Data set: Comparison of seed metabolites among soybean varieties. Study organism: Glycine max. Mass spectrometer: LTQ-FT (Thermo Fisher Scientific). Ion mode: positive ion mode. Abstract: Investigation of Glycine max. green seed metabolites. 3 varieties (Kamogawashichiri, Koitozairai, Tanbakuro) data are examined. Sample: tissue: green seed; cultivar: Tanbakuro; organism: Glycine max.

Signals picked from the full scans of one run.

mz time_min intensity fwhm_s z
342.094 7.35 1.3e3 9 -
625.292 7.35 1.2e3 26 -
1103.747 7.35 1.0e3 16 -
246.083 7.39 1.8e3 12 -
1102.616 7.39 1.4e3 48 -
150.058 7.42 2.5e3 17 -
378.015 7.42 1.0e3 18 -
723.195 7.46 1.3e3 26 -
378.045 7.46 1.1e3 64 -
1118.777 7.51 1.4e3 62 -
376.019 7.51 1.1e3 45 -
1120.732 7.55 1.9e3 263 -
432.179 7.55 1.3e3 52 -
1191.751 7.55 1.1e3 45 -
810.895 7.55 8.7e2 38 -
1119.816 7.55 7.1e2 18 -
376.053 7.60 8.0e2 39 -
448.167 7.60 7.5e2 25 -
490.177 7.64 1.9e3 41 -
811.917 7.64 1.5e3 29 -
475.179 7.64 9.0e2 33 -
1123.680 7.64 8.4e2 133 -
432.152 7.64 7.6e2 14 -
380.032 7.69 5.0e3 208 -
1141.662 7.69 2.0e3 142 -
236.184 7.69 1.1e3 89 -
610.234 7.69 7.4e2 50 -
609.267 7.73 1.3e3 121 -
304.634 7.73 1.3e3 148 -
361.153 7.73 1.2e3 21 -
1139.702 7.73 1.2e3 71 -
774.288 7.73 9.5e2 25 -
1140.618 7.73 8.9e2 48 -
376.032 7.73 8.4e2 241 -
378.029 7.73 7.3e2 17 -
1140.748 7.73 7.1e2 39 -
981.474 7.78 1.1e3 59 2
625.250 7.78 8.0e2 50 -
361.155 7.82 8.5e2 34 -
1119.779 7.82 7.3e2 125 -
432.185 7.87 8.1e2 59 -
235.181 7.96 4.9e3 150 -
304.637 8.11 7.2e2 52 -
1139.744 8.15 9.1e2 70 -
810.963 8.20 1.4e3 106 -
540.948 8.20 1.1e3 23 -
304.641 8.20 8.6e2 76 -
810.328 8.20 7.5e2 23 -
266.233 8.20 7.4e2 37 -
249.206 8.39 8.7e2 71 -
469.354 8.44 1.2e3 114 -
540.612 8.44 1.0e3 49 -
1142.660 8.44 8.7e2 43 -
379.042 8.49 8.3e2 14 -
324.207 8.49 7.7e2 52 -
378.016 8.54 1.3e3 97 -
235.177 8.59 1.1e3 120 -
460.203 8.63 1.1e3 43 -
609.242 8.63 8.8e2 184 -
625.249 8.63 7.5e2 74 -
540.947 8.68 1.2e3 68 -
1104.711 8.68 9.5e2 56 -
1494.602 8.68 8.0e2 46 -
1250.749 8.73 9.6e2 29 -
376.019 8.78 1.2e3 37 -
360.150 8.87 3.5e3 66 -
391.285 8.87 2.0e3 72 -
810.325 8.87 9.0e2 267 -
906.931 8.87 7.1e2 17 -
380.038 8.92 8.8e2 173 -
611.288 8.97 8.2e2 71 -
235.182 9.12 4.2e3 12 1
524.198 9.12 1.4e3 57 -
810.390 9.12 9.6e2 51 -
378.029 9.12 7.6e2 93 -
376.019 9.17 1.0e3 30 -
377.040 9.17 9.3e2 21 -
1139.615 9.22 1.3e3 66 -
1119.694 9.22 1.1e3 105 -
1140.658 9.43 4.8e3 144 -
811.445 9.48 8.0e2 185 -
379.039 9.53 1.6e3 54 -
551.854 9.63 1.6e3 128 -
610.248 9.82 7.0e2 33 -
210.061 9.86 3.4e3 7 -
609.267 9.86 1.4e3 122 -
810.850 9.86 1.1e3 192 -
610.300 9.86 8.2e2 25 -
1102.537 9.90 9.3e2 142 -
906.430 9.94 2.5e3 16 2
378.016 9.99 1.1e3 64 -
551.352 10.04 1.9e3 82 -
524.198 10.04 1.4e3 44 -
1119.781 10.04 9.2e2 35 -
1104.712 10.04 8.4e2 75 -
304.150 10.08 8.8e2 12 -
380.032 10.18 4.8e3 110 -
322.107 10.18 2.0e3 23 -
1123.680 10.18 1.1e3 59 -
609.266 10.18 1.1e3 59 -
376.019 10.23 1.1e3 59 -
1118.689 10.38 1.6e3 119 -
469.354 10.43 1.3e3 32 -
381.080 10.43 9.3e2 39 -
470.357 10.43 8.2e2 21 -
810.441 10.48 1.7e3 646 -
378.029 10.48 8.1e2 61 -
378.016 10.68 1.2e3 39 -
236.184 10.73 7.2e2 46 -
1147.761 10.83 1.0e3 77 -
198.185 10.83 7.0e2 18 -
611.286 10.88 9.7e2 29 -
552.356 10.88 8.1e2 29 -
324.207 10.88 7.8e2 81 -
474.219 10.93 2.3e3 39 -
235.181 11.02 3.7e3 11 -
540.612 11.02 9.1e2 98 -
235.180 11.11 5.0e3 27 -
161.050 11.11 1.8e3 14 -
611.289 11.11 7.9e2 30 -
1123.667 11.15 8.2e2 30 -
1139.615 11.15 8.0e2 86 1
173.128 11.15 7.3e2 16 -
161.053 11.19 1.9e3 9 -
323.096 11.19 1.5e3 9 -
161.049 11.19 1.3e3 12 -
664.194 11.19 9.1e2 11 -
161.048 11.19 8.2e2 11 -
1124.684 11.19 7.8e2 12 -
161.052 11.23 4.2e3 11 -
643.223 11.23 3.7e3 11 -
643.178 11.23 3.6e3 11 -
643.236 11.23 3.1e3 11 -
664.224 11.23 2.9e3 16 1
323.114 11.23 2.8e3 11 -
161.050 11.23 1.6e3 9 -
540.947 11.23 1.6e3 25 -
810.393 11.23 1.2e3 78 -
811.375 11.23 1.1e3 144 -
1423.803 11.23 1.1e3 9 -
612.208 11.23 8.7e2 19 -
664.239 11.23 8.6e2 19 -
1139.744 11.23 7.6e2 48 -
1494.598 11.26 1.4e3 11 -
161.052 11.30 2.2e3 14 -
1139.702 11.34 8.9e2 45 -
378.016 11.43 1.1e3 40 -
1119.642 11.43 7.6e2 14 -
391.285 11.47 2.1e3 117 -
1119.729 11.52 4.3e3 288 -
469.354 11.52 1.5e3 91 -
1119.693 11.52 1.3e3 31 -
1146.758 11.52 1.3e3 130 -
235.176 11.57 8.9e2 45 -
235.181 11.61 4.7e3 31 -
666.133 11.61 3.1e3 15 -
173.128 11.61 2.2e3 12 -
321.098 11.61 1.4e3 15 -
304.137 11.65 2.8e3 7 2
1101.614 11.65 1.9e3 157 -
1118.773 11.65 1.3e3 112 -
405.197 11.65 8.3e2 31 -
641.192 11.69 4.2e3 12 -
173.129 11.69 3.6e3 10 -
1232.800 11.69 2.7e3 15 1
810.370 11.69 2.1e3 542 -
1101.745 11.69 2.1e3 571 -
609.266 11.69 1.6e3 74 -
551.854 11.69 1.4e3 44 -
626.281 11.69 1.3e3 29 -
338.254 11.69 9.3e2 18 -
1123.686 11.69 9.1e2 49 -
381.035 11.69 7.8e2 37 -
173.129 11.73 4.2e3 15 -
522.381 11.73 2.6e3 15 -
474.227 11.73 1.8e3 10 -
474.204 11.73 1.2e3 20 -
610.311 11.73 8.3e2 37 -
380.013 11.73 7.1e2 15 -
380.024 11.73 7.0e2 31 -
1119.775 11.77 8.0e2 37 -
524.198 11.81 4.7e3 10 -
379.039 11.90 1.3e3 18 -
1118.638 11.90 9.1e2 50 -
377.041 11.90 7.8e2 11 -
810.872 11.95 1.7e3 530 -
321.084 12.04 4.9e3 7 -
173.128 12.04 4.7e3 9 -
380.301 12.04 3.0e3 14 -
1232.794 12.04 2.4e3 16 -
1102.673 12.04 1.5e3 22 -
322.097 12.08 5.0e3 14 -
160.548 12.08 5.0e3 8 -
1494.597 12.08 2.3e3 48 -
522.379 12.08 2.1e3 17 -
173.125 12.08 1.5e3 8 -
810.348 12.08 1.5e3 53 -
378.016 12.08 1.5e3 31 -
376.019 12.08 1.5e3 100 -
609.242 12.08 1.3e3 53 -
380.038 12.08 1.2e3 75 -
235.174 12.08 9.1e2 101 -
249.206 12.08 8.1e2 53 -
235.181 12.11 4.2e3 27 -
492.157 12.11 2.8e3 11 -
641.259 12.11 2.1e3 16 -
610.259 12.11 1.2e3 204 -
438.210 12.14 2.5e3 7 -
1140.658 12.27 3.5e3 154 1
810.943 12.27 1.5e3 320 -
1119.693 12.27 1.2e3 113 -
360.150 12.27 1.1e3 22 -
810.895 12.27 8.5e2 20 -
1124.683 12.32 8.9e2 54 -
381.035 12.32 8.1e2 29 -
810.850 12.32 8.1e2 14 -
323.183 12.36 3.7e3 14 -
1139.615 12.36 1.2e3 62 -
324.207 12.36 8.1e2 65 -
416.119 12.41 2.1e3 11 -
551.352 12.46 2.2e3 196 2
607.266 12.46 7.1e2 37 -
378.015 12.50 1.2e3 17 -
625.248 12.50 8.3e2 88 -
469.354 12.55 1.6e3 94 -
1140.617 12.55 8.0e2 65 -
391.285 12.60 2.3e3 101 -
236.184 12.70 8.2e2 43 -
611.933 12.75 3.5e3 8 3
540.612 12.75 1.5e3 42 -
1140.705 12.75 7.4e2 76 -
380.032 12.79 4.7e3 87 -
378.016 12.89 1.3e3 20 -
540.947 12.93 1.4e3 31 -
376.019 12.93 1.1e3 31 -
469.241 12.98 3.7e3 17 1
609.269 12.98 1.0e3 25 -
1147.761 13.03 1.0e3 71 -
392.287 13.03 8.0e2 40 -
376.019 13.12 1.4e3 23 -
198.185 13.17 8.2e2 109 -
485.108 13.22 4.5e3 11 -
242.566 13.22 2.3e3 8 -
574.189 13.22 1.3e3 11 -
378.016 13.30 1.2e3 43 -
348.130 13.35 3.1e3 9 -
552.154 13.35 1.7e3 9 -
552.122 13.35 1.6e3 17 -
405.197 13.35 7.6e2 82 -
377.041 13.40 9.4e2 79 -
609.270 13.40 8.1e2 20 -
1119.817 13.45 9.2e2 94 -
235.182 13.50 4.7e3 12 -
391.285 13.50 2.2e3 37 -
376.019 13.50 1.3e3 20 -
499.156 13.55 3.5e3 9 -
384.140 13.55 1.8e3 12 -
245.066 13.55 1.1e3 9 -
304.639 13.55 8.2e2 143 -
541.282 13.60 8.3e2 29 -
1118.814 13.64 1.3e3 162 -
413.166 13.69 2.2e3 20 -
249.206 13.69 1.1e3 89 -
430.192 13.69 8.8e2 18 -
348.177 13.74 1.1e3 15 -
810.828 13.84 8.6e2 43 -
378.016 13.89 1.1e3 35 -
812.421 13.89 9.8e2 12 -
624.261 13.94 2.1e3 11 -
166.085 14.03 4.3e3 10 -
166.085 14.03 3.6e3 18 -
324.207 14.03 8.2e2 95 -
1101.827 14.07 8.3e2 30 -
1119.642 14.07 7.0e2 49 -
1266.783 14.11 3.6e3 13 1
609.296 14.11 3.4e3 644 1
556.364 14.11 2.8e3 13 -
207.111 14.11 2.5e3 15 -
166.088 14.11 2.5e3 10 -
166.082 14.11 2.3e3 13 -
207.115 14.11 1.9e3 10 -
1102.747 14.11 1.7e3 35 -
1494.605 14.11 1.4e3 23 -
810.897 14.11 1.2e3 48 -
610.233 14.11 9.4e2 18 -
810.485 14.11 7.6e2 32 2
625.291 14.15 1.0e3 38 -
1119.781 14.15 9.2e2 72 -
311.117 14.15 8.5e2 24 -
311.128 14.15 8.0e2 18 -
810.461 14.19 1.4e3 627 -
249.207 14.19 9.0e2 30 -
380.022 14.19 8.5e2 157 -
469.354 14.24 1.2e3 46 -
1118.775 14.28 1.3e3 40 -
1147.759 14.28 7.6e2 28 -
1119.695 14.33 1.5e3 39 -
220.118 14.37 3.2e3 11 -
382.029 14.37 8.1e2 62 -
810.850 14.42 8.2e2 119 -
566.186 14.47 1.6e3 8 -
566.232 14.47 1.4e3 11 -
540.612 14.51 1.8e3 105 -
405.203 14.51 7.8e2 17 -
625.248 14.51 7.1e2 105 -
344.182 14.56 1.8e3 11 -
235.173 14.61 8.9e2 34 -
236.184 14.75 1.6e3 37 -
408.115 14.75 9.0e2 20 -
377.043 14.80 1.1e3 23 -
1124.681 14.84 1.1e3 49 -
378.016 14.89 1.5e3 67 -
609.266 14.89 1.4e3 179 -
391.087 14.89 9.1e2 31 -
198.185 14.89 8.5e2 28 -
379.039 14.94 2.1e3 176 -
541.282 14.94 1.0e3 78 -
702.297 14.99 2.8e3 11 -
289.070 14.99 1.8e3 14 -
376.053 14.99 7.7e2 11 -
811.920 15.03 1.8e3 146 -
773.327 15.08 4.8e3 11 1
737.172 15.08 1.3e3 17 -
630.204 15.12 3.9e3 14 -
376.019 15.17 1.4e3 22 -
486.160 15.17 8.6e2 19 -
188.017 15.17 7.2e2 83 -
469.134 15.21 3.5e3 14 -
391.089 15.21 1.0e3 22 -
1119.778 15.21 8.9e2 56 -
405.448 15.21 7.2e2 48 -
324.207 15.21 7.0e2 25 -
405.197 15.26 7.0e2 111 -
810.963 15.31 1.2e3 237 -
434.153 15.31 8.0e2 11 -
609.321 15.31 7.3e2 31 -
224.186 15.35 9.8e2 39 -
1103.792 15.35 7.4e2 25 -
474.174 15.40 1.9e3 11 -
611.288 15.54 9.5e2 45 -
609.269 15.59 1.1e3 20 -
1119.817 15.59 7.5e2 74 -
1119.644 15.64 9.3e2 11 -
540.947 15.68 1.8e3 119 -
786.166 15.68 1.5e3 14 -
1141.661 15.68 1.1e3 59 -
1494.595 15.68 8.2e2 28 -
379.039 15.73 2.1e3 56 -
1120.731 15.73 2.0e3 222 -
376.019 15.73 1.3e3 22 -
377.042 15.73 1.2e3 11 -
465.103 15.73 1.0e3 33 -
268.082 15.82 1.1e3 11 -
378.029 15.82 1.1e3 49 -
1118.637 15.82 1.1e3 80 -
198.185 15.82 9.0e2 50 -
739.150 15.87 3.3e3 11 1
756.235 15.87 1.5e3 11 -
378.016 15.87 1.4e3 29 -
624.150 15.87 1.4e3 24 -
609.242 15.87 8.2e2 77 1
406.164 15.92 5.0e3 16 -
406.171 15.92 7.4e2 11 -
405.176 15.97 2.2e3 11 -
387.166 15.97 1.6e3 11 -
235.173 15.97 1.1e3 94 -
680.198 15.97 1.1e3 19 -
266.232 15.97 9.4e2 19 -
235.186 15.97 7.1e2 24 -
445.238 16.05 4.2e3 10 -
445.202 16.05 3.6e3 13 -
445.244 16.05 3.4e3 10 -
235.177 16.05 1.5e3 85 -
378.045 16.05 1.1e3 106 -
1119.637 16.05 7.6e2 24 -
1123.678 16.09 1.7e3 157 1
1146.756 16.09 1.3e3 74 -
266.233 16.09 9.5e2 114 -
304.641 16.09 9.2e2 49 -
380.042 16.09 7.5e2 61 -
469.354 16.13 1.9e3 82 -
1119.693 16.18 1.3e3 69 -
235.184 16.18 1.1e3 35 -
609.266 16.23 1.9e3 198 -
102.548 16.31 4.4e3 7 -
246.120 16.31 3.4e3 9 -
1494.601 16.31 3.2e3 19 -
246.116 16.31 2.2e3 9 -
246.128 16.31 2.1e3 11 -
236.184 16.31 1.9e3 55 -
609.229 16.31 1.6e3 90 -
625.290 16.31 8.8e2 73 -
102.548 16.35 4.9e3 9 -
102.548 16.35 1.4e3 13 -
609.269 16.35 1.3e3 31 -
648.197 16.35 1.2e3 9 -
561.172 16.42 2.4e3 13 -
810.893 16.42 1.1e3 149 -
449.124 16.45 2.7e3 18 1
625.249 16.49 7.1e2 49 -
